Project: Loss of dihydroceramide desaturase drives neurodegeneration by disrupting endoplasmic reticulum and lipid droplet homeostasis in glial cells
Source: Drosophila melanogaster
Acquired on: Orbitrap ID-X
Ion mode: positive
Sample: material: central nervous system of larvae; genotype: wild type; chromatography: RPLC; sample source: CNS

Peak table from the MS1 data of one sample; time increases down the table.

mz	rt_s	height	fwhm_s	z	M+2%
597.593	951	7.4e4	6	1	-
822.541	951	6.7e4	7	1	39
936.525	951	3.5e4	6	1	-
1020.479	951	3.3e4	5	-	-
949.503	951	2.6e4	5	1	53
905.540	951	2.6e4	6	2	-
874.554	951	1.4e5	6	1	-
871.690	951	7.4e4	7	-	-
868.537	951	5.6e4	6	-	-
960.548	951	4.7e4	6	1	-
885.527	951	3.4e4	7	1	-
809.576	951	2.8e4	6	-	-
425.215	951	2.7e4	42	-	-
1004.512	952	1.2e5	7	-	-
568.541	952	4.4e4	7	1	-
264.899	952	3.2e4	14	-	-
795.576	952	2.5e4	5	-	-
494.484	952	2.9e4	5	-	-
843.641	952	8.7e4	7	1	-
608.438	952	5.6e4	6	1	-
556.530	952	3.0e4	25	-	-
872.693	953	4.2e4	7	-	-
532.411	954	7.9e4	4	-	-
685.526	956	4.9e4	5	-	-
818.445	957	3.8e4	13	-	-
716.485	957	5.0e4	6	-	-
304.888	957	2.9e4	15	-	-
1065.391	958	2.7e4	6	-	-
847.470	958	2.8e4	14	-	-
794.554	959	4.0e4	5	1	-
1021.785	959	3.5e4	8	-	-
924.424	959	2.9e4	16	-	-
619.516	959	2.6e4	6	-	-
812.428	959	2.5e4	13	-	-
565.353	959	2.5e4	10	-	-
845.464	959	1.7e5	15	-	-
930.437	959	6.6e4	14	-	-
974.398	959	4.5e4	13	-	-
594.509	959	3.9e4	6	1	-
1112.413	959	3.7e4	7	1	-
290.269	959	3.0e4	15	-	-
589.461	959	2.8e4	4	-	-
1134.395	959	2.8e4	15	-	-
952.416	959	7.1e4	13	-	-
796.629	960	6.8e4	5	-	-
1020.781	960	5.6e4	7	-	-
823.460	960	5.6e4	8	-	-
702.535	960	4.7e4	9	-	-
510.895	960	3.8e4	8	2	-
630.509	960	3.0e4	6	1	-
716.553	961	7.5e4	13	-	-
566.478	961	3.1e4	5	1	-
896.461	961	2.6e4	12	-	-
828.622	961	8.7e4	4	1	-
717.562	961	6.5e4	6	-	-
774.575	961	6.1e4	4	-	-
890.444	961	5.1e4	10	-	-
1090.431	961	4.0e4	9	1	-
790.446	961	4.0e4	8	1	-
937.543	961	3.4e4	8	-	-
1184.242	961	3.4e4	4	2	-
1462.501	961	2.8e4	4	-	-
1416.041	961	2.6e4	4	1	-
1203.718	961	2.5e4	5	-	-
817.465	961	7.2e4	8	-	-
797.633	961	4.3e4	4	-	-
730.538	961	3.9e4	8	1	-
768.551	961	3.3e4	8	-	-
816.622	961	2.8e4	5	-	-
802.607	961	2.7e4	4	-	-
806.479	961	2.7e4	4	1	-
822.457	962	1.2e5	9	-	-
823.482	962	1.2e5	13	-	-
762.493	962	8.0e4	13	1	-
789.611	962	8.0e4	6	1	-
776.460	962	7.5e4	9	1	-
1454.519	962	6.9e4	3	1	-
1144.771	962	5.5e4	9	1	26
735.496	962	5.3e4	3	2	-
1476.497	962	2.8e4	2	-	-
784.496	962	2.7e4	9	-	-
831.658	962	2.5e4	8	1	-
858.459	962	2.4e4	13	-	-
754.477	962	1.6e5	6	1	16
1476.000	962	1.5e5	7	1	47
1497.982	962	8.0e4	6	1	-
1107.753	962	4.0e4	2	-	-
931.440	962	3.8e4	13	-	-
554.478	962	3.2e4	3	-	-
840.450	962	3.1e4	10	-	-
891.448	962	3.0e4	6	-	-
1466.512	962	2.9e4	4	-	-
1444.029	962	2.8e4	3	-	-
352.321	962	2.7e4	10	-	-
775.578	962	2.6e4	5	-	-
800.475	962	1.6e5	8	1	-
639.612	962	1.3e5	10	1	-
1172.801	962	8.4e4	8	1	33
1195.233	962	5.2e4	5	2	-
1469.985	962	4.7e4	5	1	-
1104.745	962	3.6e4	4	-	-
1093.252	962	3.0e4	4	2	-
1491.971	962	2.8e4	6	1	-
1318.979	962	2.5e4	7	-	-
828.473	963	1.1e5	10	1	19
824.485	963	4.9e4	12	-	-
659.492	963	4.5e4	5	2	-
1206.224	963	3.9e4	5	2	-
818.468	963	3.6e4	8	-	-
1217.717	963	3.1e4	6	-	-
810.600	963	2.8e4	5	1	-
959.435	963	6.2e4	15	-	-
736.499	963	2.6e4	3	-	-
819.448	964	2.5e4	10	-	-
662.535	964	1.2e5	5	-	-
582.473	964	9.3e4	6	1	-
1149.726	964	4.1e4	9	1	-
907.434	964	3.7e4	12	1	-
953.419	964	3.4e4	14	-	-
880.442	964	2.5e4	15	-	-
550.523	964	2.5e4	42	-	-
668.619	964	7.2e4	9	1	-
839.447	964	6.8e4	12	-	-
903.422	964	3.5e4	5	1	-
1171.782	964	2.7e4	8	-	-
690.567	965	9.1e4	5	1	-
846.467	965	8.3e4	13	-	-
732.613	965	4.6e4	4	1	-
861.438	965	3.0e4	15	-	-
958.432	965	1.3e5	15	-	-
980.414	965	7.7e4	6	1	-
675.544	966	4.1e4	7	-	-
660.559	968	1.1e5	6	1	-
646.544	968	1.7e5	6	1	-
726.588	969	1.8e5	6	1	16
604.497	969	1.8e5	7	1	9
754.619	969	4.0e4	5	1	-
709.526	969	3.1e4	4	1	-
581.421	969	3.9e4	6	-	-
487.418	969	3.5e4	6	-	-
603.477	970	5.1e4	5	-	-
1458.052	970	3.7e4	7	1	54
617.492	970	5.2e4	6	1	-
1007.433	970	3.8e4	8	-	-
1116.447	970	3.1e4	7	-	-
872.483	971	7.7e4	8	-	-
1138.429	971	3.3e4	8	-	-
849.497	971	9.2e4	7	-	-
1006.429	971	7.4e4	8	-	-
1000.414	971	4.1e4	8	-	-
887.453	971	3.2e4	8	-	-
916.460	972	3.6e4	6	-	-
788.599	972	3.1e4	5	-	-
816.461	972	2.9e4	7	-	-
1091.407	972	2.6e4	9	-	-
848.472	972	8.1e4	7	1	-
664.624	972	4.4e4	9	-	-
962.465	973	1.6e5	8	1	-
918.502	973	1.3e5	7	1	-
780.493	973	9.0e4	7	1	-
854.489	973	7.6e4	7	1	17
802.476	973	5.9e4	7	1	-
491.434	973	3.9e4	57	-	-
619.504	973	3.0e4	5	-	-
873.486	973	3.0e4	8	-	-
1160.411	973	2.8e4	7	-	-
743.573	973	2.6e4	3	-	-
625.432	973	2.5e4	3	-	-
871.479	973	1.8e5	8	-	-
826.490	973	1.0e5	7	1	-
493.457	973	9.5e4	46	-	-
662.572	973	7.6e4	5	1	-
978.431	973	7.3e4	7	1	-
520.485	973	6.5e4	53	-	-
865.463	973	5.7e4	7	1	-
597.449	973	5.4e4	8	1	-
844.460	973	5.1e4	7	-	-
850.501	973	4.3e4	7	-	-
815.627	973	3.8e4	5	-	-
572.395	973	3.5e4	7	-	-
963.560	973	2.9e4	6	-	-
449.294	973	2.6e4	54	-	-
743.501	973	2.5e4	5	-	-
956.453	973	6.5e4	7	-	-
843.481	973	5.4e4	7	1	-
718.575	973	4.4e4	5	-	-
884.474	973	2.5e4	7	-	-
933.450	974	3.6e4	9	1	-
742.498	974	5.4e4	7	-	-
957.456	974	4.0e4	6	-	-
469.378	974	3.2e4	35	-	-
984.447	975	1.2e5	8	1	-
448.400	975	3.0e4	37	-	-
929.438	975	2.9e4	8	-	-
447.396	976	7.8e4	50	-	-
794.554	977	3.8e4	5	1	-
535.504	978	1.6e5	45	-	-
549.520	978	1.1e5	53	-	-
327.895	978	7.3e4	11	-	-
669.533	978	4.7e4	6	-	-
